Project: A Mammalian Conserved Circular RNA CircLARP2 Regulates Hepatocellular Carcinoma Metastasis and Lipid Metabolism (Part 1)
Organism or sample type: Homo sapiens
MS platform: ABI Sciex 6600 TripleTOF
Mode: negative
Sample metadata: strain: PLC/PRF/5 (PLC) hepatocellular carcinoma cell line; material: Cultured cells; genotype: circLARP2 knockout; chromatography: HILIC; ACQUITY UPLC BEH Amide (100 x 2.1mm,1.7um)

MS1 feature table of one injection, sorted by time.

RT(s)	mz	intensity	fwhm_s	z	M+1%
725	754.6224	4.7e5	8	1	67
725	1482.9134	3.8e5	7	1	116
725	789.5514	1.7e5	20	-	-
725	401.0792	1.5e5	6	-	-
725	1371.8326	1.4e5	7	-	-
726	1467.4176	1.2e6	5	1	53
726	636.5601	1.0e6	6	1	38
726	662.5756	4.0e5	10	1	47
726	1425.3902	2.1e5	6	-	-
726	1500.9106	2.0e5	4	2	127
726	1525.1425	1.6e5	10	-	-
726	1290.8540	1.5e5	6	-	-
726	888.5801	1.4e5	8	-	-
726	325.1855	1.0e5	43	-	-
727	1534.9022	9.9e5	7	1	89
727	231.9321	9.5e5	16	-	-
727	910.6587	8.6e5	16	-	-
727	1628.9684	6.8e5	8	1	84
727	626.5299	2.9e5	6	-	-
727	311.0206	2.7e5	8	-	-
727	1450.8511	2.3e5	13	-	-
727	265.1487	2.1e5	10	-	-
727	918.6662	1.9e5	5	-	-
727	862.5603	1.7e5	7	-	-
727	1492.5327	1.6e5	6	-	-
727	683.5441	1.4e5	7	-	-
727	1602.8897	1.3e5	4	-	-
728	956.7072	6.0e5	7	1	70
728	869.6499	5.7e5	7	1	38
728	1309.8410	5.3e5	8	1	75
728	1552.2184	2.0e5	6	-	-
728	690.5456	2.0e5	22	1	34
728	927.6181	1.9e5	9	-	-
728	934.6587	1.9e5	6	-	-
728	1155.7900	1.9e5	4	-	-
728	1423.8330	1.6e5	6	-	-
728	1071.7059	1.1e5	4	-	-
728	232.9321	1.1e5	7	-	-
728	267.0308	9.8e4	10	-	-
729	1543.2125	3.2e5	9	1	116
729	920.6448	1.7e5	6	-	-
729	960.6359	1.5e5	6	-	-
729	774.5472	1.3e5	12	-	-
729	1366.3795	1.0e5	4	-	-
729	763.5730	9.5e4	18	-	-
730	1034.7401	1.2e6	6	1	61
730	1255.7762	8.3e5	6	1	83
730	730.5787	6.6e5	10	1	44
730	988.7351	3.6e5	6	1	54
730	1161.7390	1.9e5	12	1	69
730	669.5131	1.8e5	9	1	50
730	1279.8288	1.8e5	5	1	59
730	1612.2084	1.2e5	7	-	-
730	1102.7281	1.1e5	4	-	-
730	491.3616	1.0e5	31	-	-
731	976.6983	6.0e5	6	1	42
731	1331.8234	4.0e5	7	1	66
731	979.6408	3.9e5	7	1	49
731	681.5280	2.9e5	5	1	45
731	858.5869	2.8e5	6	1	54
731	973.6233	2.8e5	6	1	48
731	761.5830	2.3e5	8	-	-
731	1642.3201	2.1e5	6	1	111
731	943.6785	1.3e5	10	1	89
731	777.5535	1.2e5	29	-	-
731	1047.6268	1.1e5	6	-	-
732	782.6120	4.5e5	7	-	-
732	780.6393	4.2e5	6	1	46
732	717.5629	3.3e5	21	-	-
732	1008.7241	3.2e5	7	1	63
732	910.6155	2.7e5	10	-	-
732	1569.2207	1.4e5	11	1	73
732	1578.2394	9.4e4	4	-	-
733	1615.2752	3.8e5	7	1	128
733	808.5509	3.8e5	7	1	48
733	946.5753	3.1e5	10	1	52
733	849.6756	2.2e5	7	1	65
733	1542.1899	1.9e5	6	-	-
733	815.6675	1.8e5	10	-	-
733	930.6931	1.5e5	7	1	85
733	766.5415	1.5e5	34	-	-
733	1513.1843	1.3e5	4	-	-
733	1683.2676	1.2e5	8	1	125
733	962.6468	1.0e5	6	-	-
733	1020.5773	9.7e4	7	-	-
733	1614.2486	9.5e4	6	-	-
733	1563.2184	9.3e4	6	-	-
734	895.6677	5.3e5	8	-	-
734	952.5883	4.1e5	10	1	48
734	940.6301	2.8e5	10	1	69
734	812.6197	2.4e5	13	1	60
734	1619.2500	1.7e5	6	1	74
734	816.1936	1.5e5	10	-	-
734	1645.2716	1.2e5	5	1	115
734	874.5712	1.1e5	13	-	-
734	1656.2244	1.1e5	5	1	139
734	722.5159	9.5e4	31	-	-
735	732.5579	8.5e5	11	1	39
735	757.6281	5.6e5	8	-	-
735	786.6050	5.4e5	11	1	56
735	1588.2314	3.6e5	7	1	119
735	864.5766	2.3e5	9	1	56
735	1014.5621	1.4e5	10	-	-
735	919.6671	1.2e5	13	-	-
735	1166.7831	1.2e5	5	-	-
735	817.0279	1.1e5	8	-	-
736	866.6306	1.1e6	8	1	52
736	914.6142	5.5e5	13	1	43
736	870.5658	4.4e5	7	1	56
736	828.5934	3.8e5	7	1	59
736	695.6047	2.0e5	5	-	-
736	936.6745	1.8e5	17	1	85
736	746.5179	1.1e5	29	1	72
736	1241.7886	1.0e5	5	1	79
736	800.5471	9.3e4	9	-	-
737	766.5788	8.9e5	10	1	49
737	1287.7971	8.9e5	7	1	76
737	694.6014	2.7e5	7	-	-
737	1551.2000	1.6e5	12	-	-
737	856.6089	1.5e5	17	-	-
737	1355.7803	1.4e5	4	1	84
737	625.5629	1.4e5	6	-	-
737	1576.2057	1.2e5	9	-	-
737	938.5531	1.1e5	5	-	-
737	717.5306	9.8e4	29	-	-
737	1349.7655	9.8e4	5	-	-
737	1632.2221	9.5e4	7	-	-
739	857.6799	1.1e6	16	1	53
739	1564.2341	2.8e5	7	1	111
739	922.5747	2.5e5	8	-	-
739	1209.7825	1.8e5	8	1	88
739	668.5867	1.7e5	8	1	55
739	1525.1740	9.8e4	7	-	-
740	1052.6967	8.4e5	6	1	53
740	869.6821	7.6e5	8	1	62
740	928.5906	3.2e5	7	1	48
740	566.5537	3.1e5	7	-	-
740	1540.2305	2.0e5	7	1	104
740	847.5707	1.7e5	5	-	-
740	563.5542	1.7e5	6	-	-
740	1634.2385	1.3e5	11	1	79
740	850.5677	1.1e5	7	-	-
740	642.5860	1.0e5	12	-	-
740	925.6659	1.0e5	8	-	-
740	643.5892	9.6e4	6	-	-
741	820.5508	1.1e6	7	1	51
741	688.5910	9.3e5	9	1	41
741	782.5725	5.5e5	7	1	42
741	1261.7804	3.7e5	6	1	69
741	1500.1814	2.3e5	6	1	73
741	602.5312	2.1e5	6	1	35
741	888.5362	1.9e5	7	1	63
741	599.5304	1.9e5	7	1	52
741	677.5481	1.8e5	5	1	51
741	882.5220	1.8e5	6	-	-
741	1550.1890	1.2e5	11	-	-
741	990.5602	1.0e5	6	-	-
741	1492.1745	9.5e4	4	-	-
742	624.5048	2.4e5	6	1	51
742	626.5501	2.2e5	6	1	34
742	1526.1907	2.2e5	10	1	98
742	638.5750	2.1e5	9	1	43
742	1553.2109	1.8e5	7	1	54
742	629.5507	9.2e4	4	-	-
743	1314.7571	3.3e5	8	1	88
743	1308.7422	1.9e5	7	1	60
743	923.5764	1.0e5	7	-	-
744	708.6178	1.1e6	7	1	49
744	898.6577	5.0e5	13	1	63
744	1168.7547	4.7e5	8	1	93
744	1567.2495	3.1e5	9	1	44
744	1200.7650	2.0e5	6	1	75
744	1578.2209	1.9e5	10	1	90
744	1262.7350	1.6e5	6	1	88
744	580.5332	1.4e5	5	-	-
744	1032.7234	1.2e5	6	1	51
744	934.5494	1.0e5	8	-	-
744	698.5889	9.9e4	7	-	-
745	872.5809	5.9e5	9	1	63
745	662.6126	1.9e5	6	1	54
745	1618.2833	1.8e5	9	1	58
745	395.3908	1.7e5	6	-	-
745	1518.1857	1.6e5	21	1	87
745	819.0468	1.4e5	9	-	-
745	1570.2276	1.2e5	5	-	-
745	725.6092	1.1e5	6	-	-
745	699.5927	9.7e4	7	-	-
746	843.6293	1.1e6	10	-	-
746	1468.9307	7.5e5	8	1	92
746	1544.2055	4.3e5	7	1	91
746	1592.2628	4.1e5	10	1	104
746	828.6578	2.6e5	7	-	-
746	743.5818	1.9e5	8	-	-
746	962.6907	1.7e5	12	-	-
746	818.1953	1.5e5	12	1	45
746	932.6112	1.1e5	9	-	-
746	920.6796	1.1e5	12	-	-
746	671.5501	1.0e5	5	-	-
747	808.6004	4.1e5	10	1	65
747	1383.8768	3.9e5	7	1	78
